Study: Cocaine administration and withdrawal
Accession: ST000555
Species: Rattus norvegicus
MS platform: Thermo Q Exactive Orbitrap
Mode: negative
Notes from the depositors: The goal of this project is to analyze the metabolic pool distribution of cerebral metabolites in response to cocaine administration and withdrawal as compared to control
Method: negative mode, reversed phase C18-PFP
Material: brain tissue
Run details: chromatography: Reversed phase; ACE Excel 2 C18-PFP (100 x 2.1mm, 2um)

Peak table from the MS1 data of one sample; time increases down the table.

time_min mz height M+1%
6.17 776.4 2.1e4 -
6.17 805.2 1.9e4 73
6.17 888.6 1.4e4 -
6.17 924.7 1.2e4 -
6.17 615.6 1.2e4 -
6.17 780.6 1.1e4 -
6.17 672.5 9.0e3 -
6.17 775.6 8.6e3 -
6.17 616.6 8.3e3 -
6.17 609.2 8.0e3 -
6.17 728.7 6.0e3 -
6.18 798.2 3.0e4 50
6.18 711.2 1.0e4 -
6.18 900.1 7.6e3 -
6.18 644.9 7.5e3 -
6.18 756.7 6.3e3 -
6.18 422.9 2.7e4 24
6.18 846.3 2.1e4 -
6.18 839.6 1.9e4 54
6.18 379.1 1.9e4 -
6.18 930.5 1.7e4 64
6.18 803.6 1.6e4 -
6.18 697.5 1.0e4 -
6.18 894.3 1.0e4 -
6.18 378.4 9.7e3 -
6.18 777.0 9.6e3 -
6.18 380.0 9.6e3 -
6.18 319.3 9.5e3 -
6.18 710.6 9.5e3 -
6.18 956.1 9.1e3 -
6.18 736.7 7.3e3 -
6.18 917.4 6.2e3 -
6.19 790.2 3.3e4 -
6.19 891.3 2.5e4 -
6.19 973.4 2.4e4 -
6.19 417.3 2.1e4 22
6.19 923.0 1.5e4 -
6.19 287.3 1.4e4 -
6.19 720.6 1.3e4 -
6.19 369.3 1.0e4 -
6.19 685.4 1.0e4 -
6.19 673.8 9.2e3 -
6.19 893.2 9.1e3 -
6.19 971.2 8.3e3 -
6.19 507.6 8.1e3 -
6.19 856.3 6.8e3 -
6.19 808.5 6.5e3 -
6.19 308.4 6.1e3 -
6.19 968.8 5.6e3 -
6.19 391.1 5.6e3 -
6.20 817.6 2.6e4 -
6.20 878.9 1.7e4 -
6.20 731.7 1.2e4 -
6.20 830.3 8.5e3 -
6.20 690.6 5.6e3 -
6.21 871.2 3.8e4 -
6.21 798.0 3.4e4 -
6.21 889.2 2.3e4 -
6.21 914.5 2.3e4 -
6.21 750.5 2.1e4 -
6.21 876.6 1.7e4 -
6.21 904.4 1.7e4 41
6.21 921.8 9.0e3 -
6.21 861.4 8.9e3 71
6.21 828.1 7.9e3 -
6.21 967.0 7.7e3 70
6.21 753.6 7.1e3 -
6.21 629.6 5.8e3 45
6.21 993.6 5.6e3 87
6.21 810.1 3.4e4 48
6.21 904.9 1.4e4 -
6.21 814.1 1.1e4 -
6.21 925.2 8.1e3 -
6.21 667.4 6.5e3 -
6.21 593.4 6.4e3 -
6.21 475.4 5.7e3 -
6.21 795.5 5.5e3 -
6.22 687.6 3.0e4 40
6.22 738.5 2.2e4 43
6.22 634.3 2.0e4 -
6.22 441.4 2.0e4 32
6.22 804.7 1.9e4 -
6.22 425.3 1.9e4 -
6.22 647.6 9.6e3 -
6.22 996.1 9.1e3 -
6.22 752.6 8.5e3 -
6.22 755.4 6.4e3 -
6.22 945.8 5.8e3 -
6.23 902.9 2.5e4 -
6.23 935.9 7.8e3 -
6.23 784.5 5.8e3 47
6.24 838.4 1.9e4 -
6.24 929.8 1.8e4 -
6.24 900.8 1.5e4 -
6.24 905.9 1.2e4 41
6.24 926.3 1.0e4 -
6.24 979.6 8.4e3 88
6.24 987.8 8.4e3 -
6.24 751.8 8.4e3 -
6.24 944.4 7.5e3 -
6.24 743.8 5.9e3 -
6.24 663.9 5.7e3 59
6.24 858.0 4.0e4 55
6.24 973.5 3.9e4 -
6.24 939.1 2.6e4 54
6.24 354.9 2.6e4 -
6.24 903.3 2.4e4 -
6.24 856.8 1.4e4 -
6.24 847.3 1.3e4 -
6.24 926.7 1.2e4 -
6.24 840.5 1.2e4 -
6.24 827.0 1.1e4 -
6.24 941.7 1.0e4 -
6.24 791.4 9.0e3 -
6.24 750.0 8.5e3 -
6.24 815.3 6.5e3 -
6.24 770.5 5.6e3 -
6.25 398.8 3.0e4 28
6.25 857.6 2.7e4 -
6.25 950.2 2.5e4 -
6.25 927.7 2.2e4 40
6.25 930.1 1.7e4 63
6.25 339.5 1.7e4 34
6.25 328.9 1.4e4 -
6.25 866.0 1.1e4 -
6.25 754.6 1.1e4 -
6.25 985.9 9.6e3 -
6.25 916.2 9.2e3 -
6.25 964.9 8.9e3 -
6.25 961.3 8.5e3 60
6.25 864.2 7.0e3 -
6.25 887.6 5.9e3 -
6.25 892.5 5.8e3 -
6.25 727.2 5.6e3 -
6.26 398.3 1.7e4 -
6.26 356.0 1.1e4 -
6.26 372.9 1.1e4 17
6.26 896.0 1.0e4 -
6.26 949.3 9.3e3 -
6.26 957.9 7.5e3 -
6.26 878.0 7.1e3 -
6.26 983.8 6.8e3 -
6.26 971.9 5.9e3 -
6.26 992.5 5.7e3 -
6.27 334.8 2.4e4 -
6.27 101.0 1.4e4 -
6.27 932.9 8.0e3 -
6.27 937.9 7.6e3 -
6.27 988.7 6.5e3 -
6.27 943.7 6.2e3 -
6.27 506.9 1.7e4 -
6.27 250.7 1.7e4 -
6.27 824.8 1.4e4 21
6.27 188.9 1.4e4 -
6.27 184.9 1.3e4 16
6.27 454.6 1.0e4 -
6.27 590.6 8.0e3 24
6.27 348.8 7.0e3 -
6.27 498.5 5.7e3 -
6.27 908.3 5.7e3 -
6.28 356.7 2.7e4 -
6.28 272.8 1.8e4 -
6.28 612.8 1.5e4 -
6.28 348.0 1.2e4 -
6.28 378.8 1.1e4 -
6.28 286.8 1.0e4 -
6.28 436.9 7.7e3 -
6.28 295.0 6.8e3 -
6.29 440.6 2.3e4 -
6.29 484.6 2.3e4 12
6.29 370.7 1.3e4 -
6.29 264.7 7.7e3 -
6.30 167.0 1.2e4 -
6.30 520.6 6.1e3 -
6.30 416.9 6.0e3 -
6.31 228.8 1.2e4 -
6.31 145.0 1.0e4 -
6.31 440.0 6.7e3 -
6.34 350.8 5.6e3 -
6.37 266.9 6.6e3 -
